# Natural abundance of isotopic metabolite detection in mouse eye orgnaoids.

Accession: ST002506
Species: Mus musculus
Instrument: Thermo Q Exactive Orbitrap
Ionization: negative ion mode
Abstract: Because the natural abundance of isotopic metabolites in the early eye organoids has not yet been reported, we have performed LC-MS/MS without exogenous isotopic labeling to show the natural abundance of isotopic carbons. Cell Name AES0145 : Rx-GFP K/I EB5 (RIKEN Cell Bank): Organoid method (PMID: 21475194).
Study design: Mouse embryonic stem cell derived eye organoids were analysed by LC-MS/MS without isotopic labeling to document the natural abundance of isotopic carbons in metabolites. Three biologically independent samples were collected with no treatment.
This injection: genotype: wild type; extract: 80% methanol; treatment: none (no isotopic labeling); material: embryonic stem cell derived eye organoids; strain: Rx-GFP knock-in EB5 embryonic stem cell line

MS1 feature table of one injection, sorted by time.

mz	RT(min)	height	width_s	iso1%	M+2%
273.134	3.73	7.0e4	13	-	-
112.054	3.73	6.7e4	13	-	-
156.103	3.73	6.5e4	18	-	-
231.124	3.73	6.5e4	12	-	-
790.567	3.78	6.5e5	10	36	-
129.093	3.78	6.3e5	8	-	-
817.584	3.78	1.5e5	12	-	-
714.512	3.78	1.3e5	8	-	-
133.992	3.78	4.7e4	17	-	-
120.045	3.78	3.6e4	14	-	-
115.076	3.81	4.3e5	12	-	-
203.023	3.81	4.1e5	14	-	-
202.026	3.84	2.7e5	15	-	-
299.003	3.84	5.8e4	12	-	-
231.036	3.84	4.0e4	19	-	-
119.035	3.87	4.4e5	10	-	-
91.023	3.87	4.1e5	7	-	-
95.026	3.87	2.6e5	46	-	-
104.035	3.87	2.0e5	10	-	-
225.062	3.87	1.1e5	12	-	-
94.981	3.87	8.8e4	10	-	-
76.032	3.87	7.7e4	9	-	-
112.981	3.87	7.2e4	12	-	-
97.042	3.87	5.4e4	10	-	-
66.018	3.87	5.1e4	10	-	-
107.046	3.87	5.0e4	12	-	-
174.059	3.87	4.7e4	9	-	-
96.971	3.87	4.0e4	23	-	-
116.067	3.87	4.0e4	14	-	-
143.021	3.87	3.9e4	10	-	-
143.035	3.87	3.7e4	12	-	-
245.097	3.87	3.5e4	10	-	-
146.025	3.87	3.5e4	12	-	-
121.051	3.87	3.5e4	12	-	-
315.075	3.92	3.2e5	14	-	-
818.596	3.92	2.6e5	17	47	-
844.615	3.92	2.3e5	18	-	-
149.009	3.92	2.2e5	9	-	-
742.542	3.92	1.0e5	19	-	-
514.324	3.92	1.0e5	21	-	-
145.098	3.92	7.1e4	23	-	-
130.082	3.92	6.5e4	10	-	-
248.072	3.92	6.5e4	9	-	-
387.098	3.92	5.8e4	15	-	-
174.992	3.92	5.1e4	14	-	-
241.063	3.92	4.7e4	10	-	-
203.030	3.92	4.6e4	14	-	-
204.000	3.92	4.0e4	12	-	-
190.051	3.92	3.8e4	14	-	-
356.104	3.92	3.6e4	10	-	-
129.077	3.92	3.6e4	10	-	-
116.075	3.95	6.0e4	9	-	-
145.049	3.95	4.9e4	12	-	-
126.996	3.95	4.2e4	10	-	-
89.002	3.98	1.1e5	22	-	-
106.041	4.10	8.0e4	9	-	-
156.991	4.14	8.7e5	9	-	-
135.050	4.14	5.0e4	16	-	-
89.035	4.14	4.1e4	15	-	-
130.051	4.20	4.5e4	13	-	-
80.917	4.23	2.6e5	7	-	-
134.895	4.26	4.0e4	20	-	-
89.047	4.29	1.6e5	7	-	-
89.002	4.29	8.0e4	5	-	-
304.078	4.35	1.0e5	19	-	-
115.004	4.35	5.3e4	21	-	-
61.018	4.38	9.2e5	19	-	-
91.051	4.38	8.2e5	28	-	-
115.040	4.38	7.1e5	12	-	-
61.020	4.38	5.2e5	12	-	-
146.966	4.38	4.4e5	39	-	-
115.076	4.38	3.8e5	51	7	-
74.025	4.38	3.2e5	14	-	-
244.113	4.38	1.5e5	19	-	-
90.048	4.38	7.4e4	34	-	-
130.051	4.38	6.3e4	12	-	-
129.019	4.38	4.6e4	28	-	-
89.113	4.40	1.2e5	10	-	-
135.050	4.40	5.6e4	14	-	-
116.063	4.40	5.5e4	8	-	-
119.947	4.40	5.0e4	26	-	-
130.061	4.43	3.8e5	42	-	-
89.048	4.43	1.3e5	10	-	-
130.082	4.43	5.5e4	30	-	-
89.034	4.43	5.5e4	21	-	-
89.036	4.46	4.8e4	19	-	-
321.009	4.49	1.1e5	12	-	-
141.011	4.49	3.8e4	26	-	-
121.029	4.52	7.7e5	54	-	-
61.020	4.52	4.7e5	5	-	-
74.025	4.52	3.2e5	47	-	-
121.041	4.52	1.3e5	57	-	-
323.007	4.52	1.1e5	28	-	-
143.991	4.52	1.1e5	30	-	-
130.051	4.52	8.1e4	21	-	-
130.083	4.52	6.4e4	9	-	-
277.059	4.52	6.2e4	52	-	-
267.000	4.52	5.5e4	15	-	-
336.223	4.52	4.8e4	66	-	-
265.002	4.52	4.8e4	28	-	-
354.053	4.52	3.8e4	17	-	-
89.003	4.64	4.9e4	14	-	-
83.025	4.67	1.9e5	7	-	-
90.048	4.70	5.9e4	21	-	-
124.052	4.70	3.5e4	68	-	-
431.042	4.72	4.0e4	25	-	-
66.010	4.84	4.0e4	20	-	-
91.051	4.90	6.9e5	17	-	-
92.038	4.90	4.0e4	11	-	-
101.061	4.93	8.5e5	16	-	-
168.059	4.93	1.1e5	12	-	-
127.040	4.93	8.3e4	59	-	-
92.032	4.93	4.3e4	30	-	-
111.020	4.96	4.7e5	23	-	-
241.083	4.96	2.5e5	76	-	-
92.929	4.96	1.7e5	36	-	-
89.048	4.96	1.5e5	14	-	-
94.926	4.96	1.0e5	30	-	-
109.041	4.96	8.5e4	64	-	-
238.994	4.96	8.1e4	47	-	-
89.016	4.96	4.4e4	14	-	-
146.983	4.96	4.4e4	28	-	-
143.035	4.96	4.2e4	47	-	-
358.026	4.99	3.7e5	36	17	67
106.041	4.99	1.6e5	14	14	-
88.936	4.99	7.6e4	21	-	-
187.001	4.99	5.8e4	45	-	-
92.033	4.99	5.6e4	19	-	-
127.001	4.99	3.5e4	31	-	-
159.103	4.99	3.5e4	79	-	-
116.076	4.99	3.5e4	47	-	-
298.130	5.02	7.5e4	38	-	-
320.997	5.05	5.6e4	40	-	-
203.150	5.05	5.2e4	36	-	-
151.061	5.05	4.9e4	16	-	-
89.035	5.05	4.5e4	28	-	-
158.046	5.07	2.4e5	47	-	-
168.056	5.07	6.5e4	14	-	-
172.958	5.07	5.1e4	66	-	-
175.118	5.07	3.9e4	102	-	-
206.101	5.07	3.4e4	97	-	-
130.051	5.10	7.5e4	23	-	-
130.082	5.10	5.7e4	68	-	-
151.007	5.13	1.2e5	100	-	-
284.114	5.13	1.1e5	38	-	-
169.012	5.13	1.1e5	29	-	-
136.040	5.13	9.5e4	66	-	-
112.054	5.13	6.3e4	22	-	-
305.023	5.13	5.0e4	42	-	-
116.063	5.13	4.7e4	10	-	-
266.084	5.13	4.2e4	17	-	-
160.922	5.13	4.1e4	40	-	-
362.020	5.13	4.0e4	50	-	-
172.116	5.13	3.6e4	66	-	-
61.018	5.16	9.3e5	12	-	-
185.076	5.16	2.8e5	49	-	-
250.069	5.16	2.3e5	48	-	-
223.020	5.16	1.5e5	79	-	-
85.030	5.16	1.5e5	35	-	-
301.104	5.16	1.2e5	43	-	-
217.165	5.16	9.6e4	85	-	-
90.048	5.16	6.5e4	21	-	-
92.026	5.16	4.9e4	66	-	-
242.086	5.16	4.6e4	23	-	-
132.057	5.16	3.9e4	14	-	-
162.920	5.16	3.8e4	28	-	-
89.047	5.19	1.5e5	12	-	-
266.043	5.19	5.9e4	50	-	-
166.051	5.25	6.3e5	29	-	-
463.265	5.28	3.4e4	7	-	-
61.019	5.33	8.8e5	9	-	-
115.040	5.33	7.4e5	14	-	-
74.025	5.33	4.6e5	19	-	-
114.059	5.33	3.6e4	20	-	-
60.017	5.39	4.7e5	9	-	-
168.059	5.39	2.3e5	36	-	-
786.535	5.39	5.0e4	17	57	-
90.048	5.42	7.4e4	12	-	-
91.051	5.45	6.6e5	36	-	-
168.072	5.45	2.5e5	10	-	-
168.009	5.45	1.2e5	14	-	-
168.091	5.45	3.5e4	34	-	-
249.991	5.47	7.3e5	31	-	-
345.126	5.47	2.4e5	31	19	-
106.041	5.47	1.5e5	7	-	-
108.046	5.47	9.0e4	40	-	-
185.082	5.47	8.9e4	32	-	-
300.145	5.47	8.3e4	26	-	-
344.130	5.47	8.1e4	17	-	-
168.296	5.47	7.9e4	10	-	-
861.558	5.47	6.3e4	12	39	-
116.063	5.47	6.1e4	15	-	-
247.120	5.47	5.5e4	67	-	-
281.163	5.47	5.4e4	14	-	-
141.924	5.47	5.2e4	45	-	-
788.549	5.47	4.6e4	15	-	-
336.971	5.47	4.6e4	10	-	-
282.111	5.47	4.1e4	10	-	-
282.059	5.47	3.8e4	22	-	-
790.565	5.47	3.7e4	12	-	-
